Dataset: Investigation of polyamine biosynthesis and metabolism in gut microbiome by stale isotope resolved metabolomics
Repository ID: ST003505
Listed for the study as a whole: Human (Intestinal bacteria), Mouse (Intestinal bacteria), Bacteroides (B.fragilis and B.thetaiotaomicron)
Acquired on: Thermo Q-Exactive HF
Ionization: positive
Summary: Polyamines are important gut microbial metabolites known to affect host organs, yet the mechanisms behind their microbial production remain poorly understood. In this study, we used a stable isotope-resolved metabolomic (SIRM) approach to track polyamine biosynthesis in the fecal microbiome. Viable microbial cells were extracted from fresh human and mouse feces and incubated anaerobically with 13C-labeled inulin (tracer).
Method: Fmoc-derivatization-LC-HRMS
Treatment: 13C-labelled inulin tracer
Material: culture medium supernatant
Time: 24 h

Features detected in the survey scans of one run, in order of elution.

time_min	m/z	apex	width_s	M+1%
0.87	136.0616	5.2e5	4	-
0.87	132.0749	5.2e5	4	-
0.87	743.8888	4.4e5	3	-
0.88	216.9223	1.3e6	8	-
0.88	192.1228	8.9e5	4	-
0.88	403.9522	8.4e5	3	-
0.88	607.9142	5.9e5	3	-
0.88	267.9776	1.7e6	3	7
0.88	297.9882	1.4e6	2	-
0.88	199.9904	1.1e6	2	-
0.88	233.0627	1.1e6	5	-
0.88	335.9648	1.0e6	3	-
0.88	243.9412	7.4e5	4	-
0.88	471.9396	7.2e5	3	-
0.88	196.9612	5.3e5	4	-
0.88	447.9034	5.0e5	3	-
0.89	703.8962	6.7e5	2	-
0.89	771.8840	6.3e5	2	-
0.89	107.9670	4.9e5	2	-
0.90	178.0085	2.7e6	3	7
0.90	431.9472	1.7e6	2	10
0.90	156.9983	8.3e5	3	-
0.90	230.0008	5.0e5	3	-
0.90	499.9345	2.0e6	2	10
0.90	166.0722	1.9e6	4	-
0.90	363.9597	1.6e6	2	-
0.90	188.0541	1.4e6	3	16
0.90	567.9220	1.1e6	2	-
0.90	635.9090	8.3e5	2	-
0.90	222.0846	5.2e5	4	-
0.91	114.0915	1.6e6	3	-
0.91	500.9685	1.1e6	2	12
0.91	135.1167	9.0e5	3	-
0.91	568.9559	8.2e5	2	15
0.91	367.0095	6.4e5	2	-
0.91	636.9431	4.7e5	2	-
0.91	432.9812	1.8e6	3	14
0.91	315.0170	1.2e6	4	10
0.91	110.0602	1.1e6	5	8
0.91	637.9770	4.6e5	2	-
0.92	136.0214	1.7e6	3	-
0.92	156.0266	1.4e6	5	-
0.92	569.9900	1.1e6	3	-
0.92	502.0026	7.8e5	2	-
0.93	299.0222	1.3e6	7	11
0.93	394.1091	9.2e5	5	18
0.93	452.0258	6.4e5	4	13
0.94	102.1280	2.4e6	7	-
0.94	81.0704	2.2e6	4	-
0.94	436.0320	9.9e5	6	17
0.94	159.0085	9.6e5	7	-
0.94	158.1538	9.3e5	7	13
0.94	123.0553	4.5e5	5	-
0.94	136.0214	1.9e6	2	-
0.94	160.9951	4.5e5	10	-
0.95	129.0659	8.5e5	7	-
0.95	135.1167	1.4e6	8	-
0.95	137.0596	5.2e5	5	-
0.96	81.0704	2.1e6	2	-
0.96	208.1177	1.1e6	7	13
0.96	206.1020	5.2e5	7	-
0.96	115.0414	1.1e6	4	-
0.96	85.0653	9.7e5	7	-
0.97	136.0214	2.1e6	1	-
0.97	139.1116	1.8e6	37	-
0.97	80.0500	1.2e6	9	-
0.97	121.0648	6.0e5	7	-
0.97	143.1065	5.3e5	88	-
0.98	845.0416	2.5e6	8	26
0.98	114.0915	2.2e6	4	-
0.98	113.0347	2.1e6	7	-
0.98	100.0396	1.7e6	6	6
0.98	159.9910	1.1e6	6	-
0.98	130.1226	9.2e5	13	-
0.98	628.9823	5.3e5	8	18
0.98	137.0456	5.0e5	8	-
0.98	116.0707	4.4e5	10	-
0.98	706.9981	1.3e6	10	26
0.98	844.0069	1.1e6	9	-
0.98	175.9719	1.0e6	10	-
0.98	115.0503	8.9e5	7	-
0.98	87.0445	7.5e5	9	-
0.98	160.0034	6.4e5	7	-
0.98	149.0959	5.3e5	28	-
0.98	981.0163	5.0e5	8	-
0.99	81.0704	2.3e6	5	-
0.99	109.1014	6.7e5	43	-
0.99	137.0595	5.5e5	4	-
0.99	97.1015	7.4e5	43	-
0.99	180.9903	5.9e5	10	-
0.99	145.1221	5.6e5	117	-
1.00	317.9988	4.3e5	7	-
1.00	435.0188	2.9e6	8	16
1.01	298.0100	1.9e6	10	-
1.01	159.9917	7.7e5	10	-
1.01	159.9924	7.1e5	4	-
1.01	97.0651	6.0e5	64	-
1.03	255.0187	2.6e6	8	11
1.03	529.0363	2.5e6	8	19
1.03	557.9896	2.3e6	8	-
1.03	301.9827	2.0e6	9	-
1.03	412.0332	1.9e6	9	-
1.03	101.0964	1.5e6	10	-
1.03	283.9722	1.4e6	8	-
1.03	392.0274	9.7e5	8	16
1.03	324.9986	9.5e5	8	-
1.03	159.0085	8.6e5	2	15
1.04	273.0293	2.7e6	8	9
1.04	210.9797	1.2e6	10	-
1.04	204.0081	1.1e6	12	-
1.04	370.0455	7.7e5	6	15
1.04	573.0278	5.2e5	8	-
1.04	420.9807	1.1e6	9	15
1.05	114.0915	2.3e6	4	-
1.05	87.0445	7.3e5	3	-
1.05	558.9927	4.9e5	8	-
1.07	107.0857	5.2e5	67	-
1.07	114.0915	2.1e6	1	-
1.07	135.1167	1.5e6	11	-
1.07	227.0240	8.8e5	12	12
1.08	255.9772	8.6e5	11	-
1.08	121.0648	7.6e5	5	-
1.08	227.9823	6.7e5	12	-
1.08	232.9613	6.2e5	12	-
1.08	469.0235	2.7e6	3	15
1.08	332.0146	2.6e6	3	15
1.08	136.0214	2.4e6	11	-
1.08	81.0704	2.3e6	3	-
1.08	310.0327	2.2e6	3	15
1.08	606.0321	7.6e5	2	31
1.08	123.0441	5.5e5	25	-
1.09	564.0445	8.2e5	3	22
1.09	199.0291	5.9e5	13	-
1.10	114.0915	2.3e6	3	-
1.10	250.0739	1.3e6	4	14
1.10	127.1118	9.5e5	90	-
1.10	102.1029	8.5e5	4	-
1.10	121.0649	8.2e5	9	-
1.10	234.1332	7.3e5	5	14
1.10	504.0316	7.1e5	3	32
1.10	301.1292	6.3e5	4	-
1.11	367.0227	1.6e6	3	19
1.11	89.0714	7.5e5	4	-
1.11	345.0408	2.7e6	4	20
1.11	143.0814	1.2e6	4	-
1.11	186.1850	1.1e6	5	17
1.11	105.0371	7.4e5	5	-
1.11	269.1063	7.0e5	4	-
1.11	136.0417	6.2e5	5	-
1.11	290.0269	5.3e5	3	-
1.11	599.0525	4.6e5	2	29
1.12	254.1607	2.3e6	5	16
1.12	130.1226	8.4e5	3	-
1.12	145.0429	5.9e5	4	-
1.12	160.1079	5.1e5	4	-
1.12	130.1540	4.6e5	7	-
1.12	177.0374	4.5e5	5	-
1.12	195.0763	3.0e6	4	14
1.12	221.0893	2.7e6	10	10
1.12	81.0704	2.4e6	1	-
1.12	323.0588	1.4e6	4	18
1.12	102.1280	1.4e6	8	-
1.12	115.1119	1.3e6	78	-
1.12	102.0916	7.6e5	29	-
1.12	125.0710	6.4e5	5	-
1.12	384.1193	5.1e5	4	21
1.12	174.0236	4.7e5	4	-
1.13	176.0342	1.2e6	4	-
1.13	122.0965	6.9e5	5	-
1.13	132.1018	6.7e5	5	-
1.13	140.0680	4.7e5	6	-
1.14	251.1498	2.3e6	5	-
1.14	273.1317	4.7e5	4	-
1.14	137.1072	1.1e6	5	12
1.14	137.1323	1.0e6	68	-
1.14	256.1763	7.1e5	4	-
1.15	192.0241	5.8e5	5	-
1.15	148.0603	2.9e6	4	5
1.15	114.0915	2.3e6	3	-
1.15	151.1228	1.5e6	5	10
1.15	87.0809	9.1e5	28	-
1.15	149.0447	6.9e5	23	-
1.15	113.0963	6.2e5	43	-
1.15	130.0603	4.6e5	5	-
1.16	101.0236	2.7e6	4	5
1.16	127.0502	1.3e6	3	-
1.16	179.0788	7.9e5	4	-
1.16	130.1543	5.0e5	5	-
1.17	162.9976	1.4e6	4	-
1.17	250.1281	1.3e6	4	13
1.17	129.0658	1.2e6	2	-
1.17	173.0782	9.3e5	5	-
1.17	111.1170	6.1e5	27	-
1.18	248.1002	9.7e5	6	12
1.18	108.0422	9.4e5	4	-
1.18	130.1226	9.2e5	4	-
1.18	217.0097	7.2e5	4	-
1.18	137.0596	6.1e5	9	-
1.18	184.9796	5.1e5	5	-
1.18	485.3580	4.6e5	4	31
1.18	79.0548	2.1e6	20	-
1.18	243.1825	1.1e6	5	36
1.19	114.0915	2.5e6	2	-
1.19	136.0214	2.0e6	4	-
1.19	171.1014	5.9e5	5	-
1.19	255.1447	2.7e6	5	13
1.20	189.1119	9.0e5	5	12
1.20	130.0692	5.8e5	5	-
1.20	132.0758	5.1e5	4	-
1.20	100.0396	2.2e6	1	-
1.20	129.0659	1.7e6	2	-
1.20	131.0724	5.5e5	4	-
1.21	153.0908	4.6e5	8	-
1.22	115.0754	4.9e5	21	-
1.22	173.1283	7.3e5	5	15
1.22	137.0596	5.7e5	3	-
1.22	130.1540	4.9e5	5	-
1.24	81.0704	2.4e6	8	-
1.24	169.0581	2.2e6	5	-
1.24	101.0964	1.6e6	13	-
1.24	95.0859	8.2e5	67	9
1.24	147.0763	6.6e5	5	-
1.24	177.1417	5.3e5	5	-
1.24	245.0950	2.3e6	10	13
1.24	83.0860	8.2e5	26	8
1.24	275.1022	5.1e5	5	19
1.25	181.0969	1.6e6	6	9
1.25	292.1287	1.5e6	6	19
1.25	214.1183	1.2e6	5	10
1.25	314.1106	1.1e6	10	-
1.25	167.0557	7.2e5	7	14
1.26	201.1231	1.4e6	5	11
1.26	197.0919	1.0e6	5	12
1.26	121.1012	9.8e5	23	14
1.26	236.1001	9.0e5	7	12
1.26	171.0762	7.9e5	5	-
1.27	80.0500	1.4e6	17	-
1.27	116.0527	2.0e6	81	-
1.27	87.0445	1.6e6	2	-
1.28	219.0795	9.8e5	5	10
1.28	149.0447	6.3e5	2	-
1.28	121.0648	5.5e5	74	-
1.28	100.0841	5.4e5	35	-
1.28	116.0166	5.2e5	10	-
1.28	201.1595	3.0e6	5	11
1.28	187.1439	1.3e6	8	-
1.28	120.0237	8.0e5	11	-
1.28	251.1022	7.4e5	8	16
1.29	136.0214	2.0e6	3	-
1.30	281.0506	1.5e6	405	-
1.30	87.0445	1.4e6	10	-
1.30	102.1280	1.3e6	2	-
1.30	187.1075	1.3e6	5	10
1.30	113.9638	5.1e5	197	-
1.31	170.1002	1.7e6	1	-
1.31	80.0500	1.4e6	2	-
1.31	174.1487	6.0e5	5	-
1.32	135.1167	1.4e6	3	-
1.32	149.0447	6.3e5	2	-
1.33	130.1542	5.0e5	9	-
1.34	80.0500	1.3e6	10	-
1.34	81.0704	2.3e6	4	-
1.34	136.0214	2.1e6	4	-
1.34	206.0630	7.8e5	5	13
1.35	128.9508	1.6e6	20	-
1.35	102.1280	1.3e6	2	-
1.35	215.1752	1.2e6	5	13
1.35	130.9663	8.4e5	21	-
1.35	130.1227	8.4e5	4	-
1.35	158.9639	5.9e5	8	-
1.35	91.0394	1.9e6	4	-
1.35	233.0951	9.1e5	5	11
1.35	191.0789	6.1e5	5	-
1.35	130.1539	4.8e5	2	-
1.36	130.0079	8.6e5	18	-
1.37	221.0918	2.4e6	7	12
1.37	265.1179	6.3e5	6	19
1.37	166.0862	4.6e5	5	-
1.38	185.1283	7.4e5	5	-
1.39	135.1167	1.5e6	9	-
1.39	149.0448	6.0e5	4	-
1.39	243.1826	2.0e6	5	32
1.39	107.0526	1.2e6	5	7
1.40	130.0079	1.0e6	7	-
1.40	217.1042	9.4e5	5	9
1.40	130.1541	4.9e5	6	-
1.41	273.1317	2.7e6	6	14
1.41	130.1226	7.7e5	2	-
1.41	195.1225	7.0e5	5	-
1.42	186.1850	6.5e5	6	14
1.42	112.0758	1.0e6	2	-
1.42	213.0867	8.3e5	6	-
1.42	106.9922	5.3e5	9	-
1.43	264.0896	2.7e6	5	15
1.43	136.0214	2.1e6	6	-
1.43	91.0394	1.9e6	10	-
1.43	229.1043	1.2e6	6	11
1.43	88.0761	1.1e6	15	-
1.43	130.1226	7.6e5	3	-
1.44	101.0965	1.5e6	3	-
1.44	149.0447	6.9e5	8	-
1.44	302.1957	3.0e6	5	16
1.44	112.0758	1.4e6	4	7
1.44	219.0795	1.1e6	6	10
1.44	171.0762	7.1e5	6	10
1.44	149.9773	7.0e5	55	-
1.46	130.1541	5.0e5	15	-
1.46	201.1231	1.0e6	6	-
1.46	88.1125	6.8e5	57	-
1.47	118.0322	2.7e6	5	-
1.47	102.1280	1.4e6	22	-
1.47	125.0709	9.5e5	6	-
1.47	105.0371	4.6e5	5	-
1.48	205.0098	8.4e5	6	-
1.48	151.1228	2.1e6	5	-
1.48	101.0965	1.5e6	2	-
1.48	170.0421	7.5e5	6	-
1.49	233.1029	6.3e5	5	13
1.49	143.0394	5.4e5	32	-
1.49	183.0333	4.9e5	5	-
1.50	135.1167	1.5e6	3	-
1.50	130.0499	7.8e5	5	-
1.50	106.9922	5.6e5	11	-
1.50	101.0964	1.6e6	3	-
1.50	137.0596	7.3e5	56	-
1.51	79.0548	2.0e6	11	-
1.51	129.1274	1.0e6	41	-
1.51	135.0746	5.7e5	6	17
1.51	136.0214	2.1e6	4	-
1.51	101.0793	1.6e6	6	6
1.51	122.0577	1.2e6	3	-
1.51	285.1342	7.8e5	5	-
1.51	105.0927	5.4e5	6	-
1.52	130.0651	5.6e5	6	11
1.52	87.0809	8.9e5	17	8
1.53	121.1013	1.0e6	16	-
1.54	149.0447	6.1e5	4	-
1.54	235.1073	1.6e6	7	-
1.55	81.0704	2.3e6	14	-
1.55	121.1012	9.3e5	3	-
1.55	83.0860	8.5e5	32	-
1.55	130.1226	8.4e5	3	-
1.55	221.1695	5.9e5	5	-
1.56	225.0425	6.2e5	278	-
1.56	300.0602	8.9e5	335	8
1.57	79.0548	2.0e6	3	-
1.57	128.1434	1.1e6	5	12
1.57	120.0237	9.1e5	18	-
1.57	130.9663	7.3e5	8	-
1.58	135.1167	1.5e6	4	-
1.58	373.0968	6.4e5	362	-
1.59	167.0813	1.0e6	6	11
1.59	105.0531	4.8e5	67	-
1.60	121.1012	9.4e5	2	-
1.60	111.1170	6.1e5	26	-
1.60	143.1429	8.8e5	67	-
1.61	130.1226	7.9e5	3	-
1.61	149.0447	6.0e5	6	-
1.62	270.1920	8.9e5	6	-
1.62	80.0500	1.3e6	19	-
1.62	130.0079	9.7e5	6	-
1.62	129.1274	8.8e5	3	-
1.63	171.1126	8.7e5	6	10
1.63	152.0704	8.1e5	7	9
1.63	139.1116	1.6e6	5	-
1.64	79.0548	2.1e6	10	-
1.64	97.1015	6.9e5	24	-
1.65	130.1226	6.9e5	3	-
1.66	136.0214	2.0e6	12	-
1.66	130.1540	5.0e5	5	-
1.66	213.1230	5.9e5	11	-
1.67	130.0080	9.3e5	2	5
1.67	128.9508	1.7e6	18	-
1.67	158.9611	1.6e6	122	4
1.67	130.9663	7.4e5	7	-
1.70	150.0265	9.5e5	126	-
1.70	130.0080	9.0e5	3	-
1.70	121.1012	8.4e5	3	-
1.70	130.1227	6.7e5	2	-
1.70	81.0704	2.4e6	3	-
1.70	285.1342	6.8e5	6	17
1.71	130.1541	5.3e5	6	-
1.71	149.0447	6.0e5	2	-
1.72	139.1116	1.6e6	6	-
1.72	139.0864	8.6e5	3	-
1.72	101.0964	1.7e6	16	-
1.72	171.0949	6.3e5	6	-
1.73	91.0394	1.9e6	8	-
1.74	81.0705	2.1e6	3	-
1.74	87.0809	8.3e5	8	-
1.74	139.0864	7.8e5	4	10
1.75	136.0214	2.1e6	2	-
1.75	149.0447	5.8e5	3	-
1.75	223.1049	8.5e5	6	10
1.76	102.1280	1.3e6	8	-
1.76	173.1283	5.1e5	7	-
1.76	130.1543	5.6e5	7	-
1.77	139.1116	1.6e6	2	-
1.77	135.1167	1.4e6	7	-
1.77	130.0079	9.4e5	6	-
